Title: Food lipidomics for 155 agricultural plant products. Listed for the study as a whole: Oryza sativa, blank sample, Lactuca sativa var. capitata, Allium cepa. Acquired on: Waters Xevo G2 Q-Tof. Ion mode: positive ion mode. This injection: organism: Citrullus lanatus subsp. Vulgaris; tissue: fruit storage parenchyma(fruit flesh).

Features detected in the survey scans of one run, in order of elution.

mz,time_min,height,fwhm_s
237.180,11.24,3.1e2,4
338.341,11.25,3.8e2,7
114.092,11.26,6.7e2,2
155.119,11.26,6.0e2,9
536.434,11.26,5.3e2,4
301.217,11.26,5.3e2,5
964.920,11.26,3.2e2,1
167.034,11.26,4.4e2,5
158.158,11.26,3.1e2,4
149.024,11.27,9.3e2,17
450.364,11.27,3.9e2,3
158.149,11.27,4.0e2,1
142.119,11.28,4.2e2,1
198.164,11.28,2.9e2,3
147.918,11.29,4.9e2,2
156.137,11.29,4.6e2,2
392.286,11.29,7.5e2,9
151.091,11.30,5.7e2,2
142.126,11.30,3.1e2,5
137.110,11.31,4.5e2,2
990.959,11.32,3.1e2,2
170.156,11.32,3.1e2,4
536.434,11.32,3.9e2,2
301.220,11.33,4.9e2,2
139.125,11.33,4.6e2,3
279.154,11.33,3.5e2,4
137.107,11.33,3.4e2,3
436.334,11.35,3.6e2,2
142.122,11.35,5.1e2,4
158.154,11.36,3.9e2,5
129.104,11.37,5.3e2,3
139.123,11.38,6.1e2,3
170.152,11.38,3.3e2,3
537.439,11.39,3.3e2,2
155.119,11.40,5.4e2,3
450.357,11.40,5.3e2,8
183.151,11.40,7.8e2,6
142.124,11.40,4.9e2,3
198.157,11.40,3.3e2,2
167.035,11.40,4.2e2,3
199.170,11.41,4.6e2,2
536.434,11.41,4.3e2,3
125.106,11.41,3.8e2,2
111.092,11.41,4.5e2,1
241.206,11.41,4.2e2,2
171.147,11.42,4.6e2,3
207.164,11.42,4.5e2,2
267.151,11.42,3.7e2,3
392.292,11.42,7.3e2,4
153.132,11.42,2.9e2,1
301.219,11.43,5.6e2,3
158.154,11.43,5.1e2,3
213.149,11.43,6.5e2,1
129.102,11.43,4.7e2,5
167.038,11.44,3.9e2,3
219.171,11.44,3.6e2,1
427.379,11.45,4.8e2,1
537.445,11.45,3.6e2,2
392.287,11.46,8.5e2,3
171.151,11.46,6.4e2,6
536.438,11.46,3.6e2,3
183.148,11.46,8.2e2,5
197.165,11.46,3.2e2,2
149.027,11.47,6.8e2,2
156.136,11.48,5.5e2,3
155.117,11.48,5.7e2,6
207.160,11.48,5.1e2,3
142.121,11.48,4.3e2,2
450.357,11.50,8.3e2,2
139.122,11.50,5.9e2,3
137.105,11.50,4.9e2,2
149.027,11.51,7.5e2,2
195.122,11.51,3.1e2,3
167.030,11.51,3.9e2,4
279.151,11.53,3.1e2,2
392.283,11.53,7.1e2,2
170.155,11.53,3.7e2,7
158.151,11.53,3.6e2,5
156.117,11.53,3.5e2,3
149.022,11.54,8.0e2,4
151.120,11.54,5.8e2,6
301.216,11.54,5.5e2,5
436.339,11.54,4.6e2,3
251.183,11.55,4.2e2,3
227.196,11.55,4.0e2,1
155.121,11.55,6.3e2,4
536.441,11.55,3.1e2,3
114.092,11.56,5.1e2,1
207.163,11.56,3.6e2,5
217.110,11.56,3.4e2,2
155.110,11.56,3.2e2,2
171.155,11.57,3.1e2,2
392.294,11.57,4.4e2,2
219.171,11.57,3.8e2,2
171.136,11.58,5.8e2,2
137.107,11.58,3.3e2,3
427.381,11.59,8.5e2,2
436.346,11.59,3.8e2,2
158.155,11.59,3.7e2,2
111.090,11.59,4.3e2,3
199.169,11.60,4.1e2,5
128.107,11.60,1.0e3,16
301.219,11.60,4.7e2,4
536.442,11.60,4.6e2,3
167.033,11.60,3.8e2,2
301.212,11.61,5.9e2,3
167.107,11.61,4.6e2,1
392.286,11.61,5.6e2,4
156.133,11.61,4.6e2,2
171.132,11.62,5.5e2,1
188.951,11.62,7.3e2,2
436.346,11.62,4.7e2,2
167.036,11.64,3.8e2,3
171.141,11.64,3.2e2,2
156.140,11.64,3.9e2,2
114.091,11.64,3.6e2,10
171.148,11.65,5.2e2,3
279.161,11.65,4.3e2,4
151.125,11.65,7.4e2,2
139.125,11.65,7.3e2,2
279.156,11.65,3.3e2,2
183.148,11.66,1.0e3,12
302.214,11.66,2.9e2,2
149.024,11.66,9.4e2,4
241.204,11.67,4.2e2,4
155.116,11.68,9.4e2,3
171.143,11.68,5.5e2,2
392.288,11.68,5.5e2,9
197.164,11.68,3.1e2,2
139.121,11.69,5.0e2,3
450.365,11.69,4.8e2,2
158.152,11.70,4.3e2,4
167.033,11.70,3.9e2,3
199.168,11.70,3.1e2,2
137.109,11.70,3.0e2,3
419.313,11.70,3.6e2,1
170.151,11.70,3.0e2,3
207.160,11.71,5.5e2,2
125.108,11.71,4.8e2,11
199.175,11.71,2.9e2,2
149.029,11.71,3.1e2,2
142.124,11.71,6.7e2,2
149.022,11.72,9.8e2,3
129.102,11.72,5.2e2,7
171.150,11.73,5.8e2,3
155.113,11.73,5.3e2,2
450.358,11.73,4.7e2,10
241.203,11.73,3.8e2,3
151.122,11.74,7.4e2,6
158.156,11.74,3.6e2,3
170.153,11.74,2.9e2,2
207.157,11.75,3.9e2,3
139.113,11.75,3.6e2,2
183.148,11.75,7.2e2,2
688.481,11.75,5.4e2,1
199.176,11.76,5.2e2,2
111.091,11.76,4.7e2,1
139.122,11.76,6.8e2,2
427.380,11.77,8.9e2,3
128.113,11.77,3.3e2,2
450.352,11.78,5.3e2,2
156.138,11.78,4.7e2,2
137.107,11.78,4.2e2,3
171.138,11.78,6.6e2,2
537.441,11.78,3.3e2,2
301.208,11.79,5.9e2,3
167.034,11.80,4.1e2,2
450.358,11.80,4.6e2,5
413.264,11.80,3.2e2,2
198.163,11.81,3.6e2,1
188.962,11.81,8.5e2,2
392.285,11.81,6.4e2,2
219.174,11.81,4.8e2,2
114.094,11.81,4.6e2,1
129.068,11.81,4.2e2,1
199.169,11.81,4.9e2,6
536.437,11.82,4.0e2,3
207.158,11.82,5.7e2,1
125.109,11.83,5.8e2,9
185.155,11.83,3.1e2,2
151.123,11.83,8.0e2,5
251.190,11.83,3.4e2,4
195.122,11.83,3.4e2,1
142.122,11.85,4.1e2,3
234.056,11.85,5.0e2,2
149.024,11.86,6.4e2,6
251.159,11.86,3.9e2,2
301.216,11.86,5.1e2,10
129.102,11.86,4.5e2,5
279.160,11.87,5.6e2,6
114.092,11.88,5.3e2,7
428.382,11.88,3.3e2,2
217.109,11.89,5.4e2,3
155.121,11.90,6.7e2,9
183.150,11.91,9.6e2,8
171.137,11.91,7.1e2,4
111.091,11.91,5.2e2,2
128.111,11.91,7.8e2,4
251.189,11.91,4.0e2,2
198.161,11.91,3.6e2,3
